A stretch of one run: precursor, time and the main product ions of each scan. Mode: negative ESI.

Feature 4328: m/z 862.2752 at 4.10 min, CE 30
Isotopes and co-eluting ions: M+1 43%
strong (>30%): 269.0450 349.0013 512.2676
medium (5-30%): 513.2703
weak (<5%): 270.0478 350.0051

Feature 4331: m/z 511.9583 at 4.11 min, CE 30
strong (>30%): 56.9197

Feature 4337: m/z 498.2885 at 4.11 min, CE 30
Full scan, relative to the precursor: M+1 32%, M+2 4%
strong (>30%): 498.2874
weak (<5%): 55.3664

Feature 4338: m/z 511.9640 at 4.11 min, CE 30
strong (>30%): 56.9197

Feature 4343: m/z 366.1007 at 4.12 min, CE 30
strong (>30%): 366.1006
weak (<5%): 120.0121 124.0071 227.0253 285.0406 286.0426 338.1059

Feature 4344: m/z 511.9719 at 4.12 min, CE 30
strong (>30%): 56.9197
medium (5-30%): 56.9158

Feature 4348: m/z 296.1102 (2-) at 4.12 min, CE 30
strong (>30%): 296.1100
medium (5-30%): 96.9599 494.2560 495.2597
weak (<5%): 98.9557 492.2388 496.2695

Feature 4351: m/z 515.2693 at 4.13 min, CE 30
strong (>30%): 514.2803 515.2831
weak (<5%): 514.0795 514.4835 515.4880

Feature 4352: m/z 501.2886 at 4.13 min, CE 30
strong (>30%): 501.2900
medium (5-30%): 500.2906
weak (<5%): 501.0953 501.4850

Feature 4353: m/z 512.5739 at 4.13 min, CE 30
strong (>30%): 56.9197
medium (5-30%): 57.0312

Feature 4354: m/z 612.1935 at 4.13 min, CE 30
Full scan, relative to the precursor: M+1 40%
strong (>30%): 116.9283 512.2639 568.1928 578.1793 596.1937
medium (5-30%): 117.9281 164.8955 510.2517 511.2555 514.2082

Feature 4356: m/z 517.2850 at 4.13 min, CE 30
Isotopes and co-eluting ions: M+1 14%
strong (>30%): 517.2847
medium (5-30%): 516.2845
weak (<5%): 517.0807 517.4897

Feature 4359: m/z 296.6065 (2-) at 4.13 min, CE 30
strong (>30%): 96.9599 495.2601 496.2717
medium (5-30%): 494.2548 497.2735

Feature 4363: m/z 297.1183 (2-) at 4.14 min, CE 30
strong (>30%): 297.1175
medium (5-30%): 96.9599 496.2713
weak (<5%): 497.2775

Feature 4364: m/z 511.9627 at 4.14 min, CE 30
strong (>30%): 56.9197
medium (5-30%): 56.9157

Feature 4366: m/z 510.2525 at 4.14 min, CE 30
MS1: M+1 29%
strong (>30%): 510.2509
weak (<5%): 56.6957

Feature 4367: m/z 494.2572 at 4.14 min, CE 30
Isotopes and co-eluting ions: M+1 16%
strong (>30%): 494.2519
weak (<5%): 54.9183 54.9243 104.0351 432.3078 464.3011

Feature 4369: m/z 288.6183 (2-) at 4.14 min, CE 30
strong (>30%): 288.6183
medium (5-30%): 96.9600
weak (<5%): 80.5902 80.9652 98.9557 101.7956 478.2623 479.2680 480.2764 481.2847

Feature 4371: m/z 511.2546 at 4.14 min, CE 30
strong (>30%): 56.9194 511.2568
medium (5-30%): 128.0714
weak (<5%): 128.0578

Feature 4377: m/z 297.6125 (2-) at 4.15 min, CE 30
strong (>30%): 297.6159
medium (5-30%): 96.9599 497.2756
weak (<5%): 98.9557 496.2737 498.2750

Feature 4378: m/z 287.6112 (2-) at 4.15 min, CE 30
strong (>30%): 287.6109
medium (5-30%): 96.9600 478.2618
weak (<5%): 79.9572 80.9649 241.0819 477.2504 479.2658 493.2426 494.2521

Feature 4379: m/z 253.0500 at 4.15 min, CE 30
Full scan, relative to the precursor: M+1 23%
strong (>30%): 253.0498
weak (<5%): 252.9803 253.1193

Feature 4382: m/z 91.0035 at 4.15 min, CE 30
strong (>30%): 44.9981

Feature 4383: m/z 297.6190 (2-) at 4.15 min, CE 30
strong (>30%): 297.6160
medium (5-30%): 96.9599 497.2750
weak (<5%): 496.2713 498.2715

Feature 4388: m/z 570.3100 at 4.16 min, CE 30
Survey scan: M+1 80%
strong (>30%): 570.3094
medium (5-30%): 124.0072
weak (<5%): 512.2668 525.3046

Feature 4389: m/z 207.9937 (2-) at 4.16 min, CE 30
strong (>30%): 79.9572 168.0154 207.9937 336.0300
medium (5-30%): 121.0293 168.5172 199.0065 200.9861 256.0729 337.0339

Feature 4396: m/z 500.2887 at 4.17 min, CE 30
strong (>30%): 500.2858
weak (<5%): 55.5889

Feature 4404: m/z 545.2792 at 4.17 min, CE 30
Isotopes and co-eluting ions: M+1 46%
strong (>30%): 545.2750
medium (5-30%): 297.1181
weak (<5%): 96.9599 217.0649 298.1176 464.3024 465.3038 496.2748 514.2838

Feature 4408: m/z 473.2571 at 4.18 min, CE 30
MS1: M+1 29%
strong (>30%): 473.2580
weak (<5%): 52.5851

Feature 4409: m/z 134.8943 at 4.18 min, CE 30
strong (>30%): 134.8943
medium (5-30%): 134.8662
weak (<5%): 134.9207 135.0309 135.0443

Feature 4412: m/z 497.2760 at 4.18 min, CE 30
strong (>30%): 497.2751
medium (5-30%): 55.3664
weak (<5%): 55.1425 55.2539 296.6152

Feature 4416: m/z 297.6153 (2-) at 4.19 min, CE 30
strong (>30%): 297.6161
medium (5-30%): 96.9599 497.2745
weak (<5%): 496.2738 498.2755

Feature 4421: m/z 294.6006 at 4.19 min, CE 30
strong (>30%): 96.9599

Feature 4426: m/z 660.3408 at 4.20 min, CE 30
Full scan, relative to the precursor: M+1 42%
strong (>30%): 660.3388
weak (<5%): 152.9954 171.0060 566.1725 568.1880 569.1907 587.1782 588.1782 624.1546 625.1517

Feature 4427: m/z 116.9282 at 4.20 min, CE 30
strong (>30%): 116.9283
medium (5-30%): 73.0294
weak (<5%): 71.0500 99.0084 99.9254

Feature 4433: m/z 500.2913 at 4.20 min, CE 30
strong (>30%): 500.2904
weak (<5%): 297.1195 437.3022

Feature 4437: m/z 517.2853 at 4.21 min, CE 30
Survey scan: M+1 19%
strong (>30%): 517.2833
medium (5-30%): 516.2855
weak (<5%): 517.0812 517.1241 517.4885

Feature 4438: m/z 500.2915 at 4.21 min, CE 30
strong (>30%): 500.2904
medium (5-30%): 55.7000
weak (<5%): 55.5891 296.6174

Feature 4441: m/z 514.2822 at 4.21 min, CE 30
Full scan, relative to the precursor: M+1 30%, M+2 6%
strong (>30%): 514.2819
weak (<5%): 513.2714 514.0802 514.4427 514.4834

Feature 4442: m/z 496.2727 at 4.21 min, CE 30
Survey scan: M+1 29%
strong (>30%): 496.2718
weak (<5%): 496.0819 496.1191 496.4203 496.4631

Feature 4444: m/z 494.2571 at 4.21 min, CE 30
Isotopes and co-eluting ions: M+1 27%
strong (>30%): 494.2557
weak (<5%): 54.9184

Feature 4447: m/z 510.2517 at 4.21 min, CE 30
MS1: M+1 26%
strong (>30%): 510.2510
weak (<5%): 56.6957

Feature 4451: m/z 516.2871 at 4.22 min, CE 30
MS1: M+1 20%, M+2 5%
strong (>30%): 515.2863 516.2839
weak (<5%): 516.0806 516.1219 516.4872

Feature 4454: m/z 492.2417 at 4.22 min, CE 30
strong (>30%): 492.2385
weak (<5%): 54.6944 462.2838

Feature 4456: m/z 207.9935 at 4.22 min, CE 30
strong (>30%): 79.9572 168.0153
medium (5-30%): 121.0293 199.0068 200.9858 207.9936
weak (<5%): 80.9651 96.9597 137.0242

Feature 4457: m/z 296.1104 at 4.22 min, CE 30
strong (>30%): 96.9599 296.1097
weak (<5%): 52.2489 60.8168 74.1558 90.3097 117.6378 222.2868

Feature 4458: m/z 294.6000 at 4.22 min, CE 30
strong (>30%): 96.9599

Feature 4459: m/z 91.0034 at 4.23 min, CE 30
strong (>30%): 44.9981

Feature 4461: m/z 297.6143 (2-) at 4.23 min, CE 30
strong (>30%): 297.6159
medium (5-30%): 96.9599 497.2752
weak (<5%): 98.9559 496.2706 498.2747

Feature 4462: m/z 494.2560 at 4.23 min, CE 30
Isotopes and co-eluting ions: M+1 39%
strong (>30%): 494.2557
weak (<5%): 54.9184

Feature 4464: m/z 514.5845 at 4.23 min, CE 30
strong (>30%): 514.2825
weak (<5%): 514.0800 514.4437 514.4836

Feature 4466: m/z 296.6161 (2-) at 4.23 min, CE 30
strong (>30%): 96.9599 296.6163 298.1169
medium (5-30%): 496.2729 497.2763 498.2700

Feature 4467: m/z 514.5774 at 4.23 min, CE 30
strong (>30%): 57.1436

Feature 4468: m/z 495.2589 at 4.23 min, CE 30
strong (>30%): 495.2596
weak (<5%): 55.0299

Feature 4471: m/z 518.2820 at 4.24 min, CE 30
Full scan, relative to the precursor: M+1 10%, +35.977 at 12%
strong (>30%): 517.2866 518.2867
weak (<5%): 518.0820 518.4929

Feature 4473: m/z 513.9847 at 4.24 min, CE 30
strong (>30%): 514.2828
weak (<5%): 513.2727 514.0810 514.4832

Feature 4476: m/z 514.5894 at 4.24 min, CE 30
strong (>30%): 514.2823
weak (<5%): 514.0807 514.4434 514.4832

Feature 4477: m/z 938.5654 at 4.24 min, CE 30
strong (>30%): 514.2828
medium (5-30%): 515.2864

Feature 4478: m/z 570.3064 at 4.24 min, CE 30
strong (>30%): 570.3095
medium (5-30%): 124.0072
weak (<5%): 80.9650 568.1893

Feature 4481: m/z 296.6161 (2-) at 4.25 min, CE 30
strong (>30%): 96.9599 296.6163 298.1171
medium (5-30%): 496.2716 497.2762 498.2694

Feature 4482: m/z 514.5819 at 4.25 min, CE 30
strong (>30%): 57.1436

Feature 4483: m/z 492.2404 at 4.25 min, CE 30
strong (>30%): 492.2405
weak (<5%): 54.6945

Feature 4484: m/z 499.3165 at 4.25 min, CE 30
strong (>30%): 499.2907
medium (5-30%): 498.2881
weak (<5%): 499.0975 499.1421 499.4843

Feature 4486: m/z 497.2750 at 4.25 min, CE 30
strong (>30%): 496.2726 497.2753
weak (<5%): 497.0823 497.4675

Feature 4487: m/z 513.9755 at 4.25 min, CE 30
strong (>30%): 57.1436

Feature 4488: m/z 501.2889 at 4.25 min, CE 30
strong (>30%): 501.2899
medium (5-30%): 500.2903
weak (<5%): 501.0959 501.4834

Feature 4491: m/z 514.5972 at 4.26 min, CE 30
strong (>30%): 57.1436

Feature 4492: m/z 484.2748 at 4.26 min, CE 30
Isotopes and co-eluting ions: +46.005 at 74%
strong (>30%): 484.2737
weak (<5%): 53.8091 96.9599

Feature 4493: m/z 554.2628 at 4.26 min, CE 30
strong (>30%): 514.2831
medium (5-30%): 515.2869
weak (<5%): 516.2835

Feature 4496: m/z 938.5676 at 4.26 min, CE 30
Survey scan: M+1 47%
strong (>30%): 514.2826
medium (5-30%): 515.2864

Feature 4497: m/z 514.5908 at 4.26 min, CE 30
strong (>30%): 57.1436

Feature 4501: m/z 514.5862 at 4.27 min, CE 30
strong (>30%): 514.2824
weak (<5%): 514.0797 514.4431 514.4823

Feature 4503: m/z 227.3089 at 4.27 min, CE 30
strong (>30%): 56.4028 80.9650 86.4118 145.4477 181.0712

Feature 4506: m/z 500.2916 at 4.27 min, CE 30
strong (>30%): 499.2913 500.2891
weak (<5%): 500.0941 500.4828

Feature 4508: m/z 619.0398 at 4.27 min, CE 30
strong (>30%): 366.1103 538.3167 572.1943 573.2094

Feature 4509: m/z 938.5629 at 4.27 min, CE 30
strong (>30%): 514.2828
medium (5-30%): 515.2866

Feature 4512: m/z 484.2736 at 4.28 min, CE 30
strong (>30%): 484.2736
weak (<5%): 53.8091 96.9600

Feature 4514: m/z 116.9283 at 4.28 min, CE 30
strong (>30%): 116.9283
medium (5-30%): 73.0293
weak (<5%): 71.0503 99.0087 99.9256

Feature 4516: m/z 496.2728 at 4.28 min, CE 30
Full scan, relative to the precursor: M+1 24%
strong (>30%): 496.2717
weak (<5%): 495.2632 496.0801 496.1193 496.4631

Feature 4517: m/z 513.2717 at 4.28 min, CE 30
strong (>30%): 513.2712
weak (<5%): 56.9197 57.0312

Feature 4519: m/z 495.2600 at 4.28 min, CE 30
strong (>30%): 495.2598
weak (<5%): 55.0299

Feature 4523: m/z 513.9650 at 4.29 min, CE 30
strong (>30%): 57.1436

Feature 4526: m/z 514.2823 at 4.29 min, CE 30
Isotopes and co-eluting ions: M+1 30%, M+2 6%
strong (>30%): 514.2827
weak (<5%): 57.1436

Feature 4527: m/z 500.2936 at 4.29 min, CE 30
strong (>30%): 500.2891
medium (5-30%): 499.2914
weak (<5%): 500.0943 500.4836

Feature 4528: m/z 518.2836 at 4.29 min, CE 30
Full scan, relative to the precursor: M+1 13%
strong (>30%): 517.2864 518.2866
weak (<5%): 518.0819 518.4930

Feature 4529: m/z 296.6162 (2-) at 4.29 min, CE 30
strong (>30%): 96.9598 296.6162 298.1171
medium (5-30%): 298.6166 496.2688 497.2754 498.2737

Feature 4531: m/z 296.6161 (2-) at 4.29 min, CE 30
strong (>30%): 96.9599 296.6161 298.1169
medium (5-30%): 496.2736 497.2758 498.2792
weak (<5%): 98.9556

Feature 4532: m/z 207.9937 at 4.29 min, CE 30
strong (>30%): 79.9572 168.0153
medium (5-30%): 80.9651 96.9600 121.0293 199.0063 200.9860 207.9937
weak (<5%): 137.0239

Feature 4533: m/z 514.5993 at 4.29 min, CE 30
strong (>30%): 514.2825
weak (<5%): 514.0808 514.4437 514.4840

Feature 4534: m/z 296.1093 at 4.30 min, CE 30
strong (>30%): 96.9600 296.1096
weak (<5%): 79.9574 166.1107

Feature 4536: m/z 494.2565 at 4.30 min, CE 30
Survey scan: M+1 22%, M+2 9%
strong (>30%): 494.2561
weak (<5%): 54.9147 54.9184

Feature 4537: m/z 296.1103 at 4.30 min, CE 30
strong (>30%): 96.9599 296.1105
weak (<5%): 110.8510 149.8396 197.0156

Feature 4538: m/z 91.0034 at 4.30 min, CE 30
strong (>30%): 44.9981

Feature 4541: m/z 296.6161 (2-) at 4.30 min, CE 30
strong (>30%): 96.9600 296.6164 298.1172
medium (5-30%): 496.2741 497.2751 498.2799

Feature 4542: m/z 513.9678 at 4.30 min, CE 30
strong (>30%): 57.1436

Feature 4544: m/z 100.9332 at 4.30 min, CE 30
strong (>30%): 100.9334
weak (<5%): 57.0345 59.0138 73.0294

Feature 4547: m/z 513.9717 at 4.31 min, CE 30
strong (>30%): 57.1436

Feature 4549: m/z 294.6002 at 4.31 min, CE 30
strong (>30%): 96.9599

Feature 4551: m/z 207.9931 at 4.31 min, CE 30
strong (>30%): 79.9572 168.0153 207.9937
medium (5-30%): 121.0293 199.0065 200.9858
weak (<5%): 80.9651 96.9601 137.0241

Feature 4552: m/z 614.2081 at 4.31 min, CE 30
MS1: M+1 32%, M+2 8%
strong (>30%): 116.9283 512.2682 513.2707 514.2710 579.1906 580.1885 598.1996
medium (5-30%): 117.9283 164.8953 570.2026

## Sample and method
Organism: Mus musculus
Mass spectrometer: Thermo Orbitrap Exploris 120
Preparation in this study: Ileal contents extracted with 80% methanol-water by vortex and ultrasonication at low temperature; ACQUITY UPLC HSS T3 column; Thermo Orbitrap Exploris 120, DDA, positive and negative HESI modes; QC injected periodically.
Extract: 80% methanol-water
Strain: C57BL/6J
Treatment: sodium fluoride (gavage)
Time: 8 weeks
Material: ileal contents
Dose: 12 mg/kg
Project: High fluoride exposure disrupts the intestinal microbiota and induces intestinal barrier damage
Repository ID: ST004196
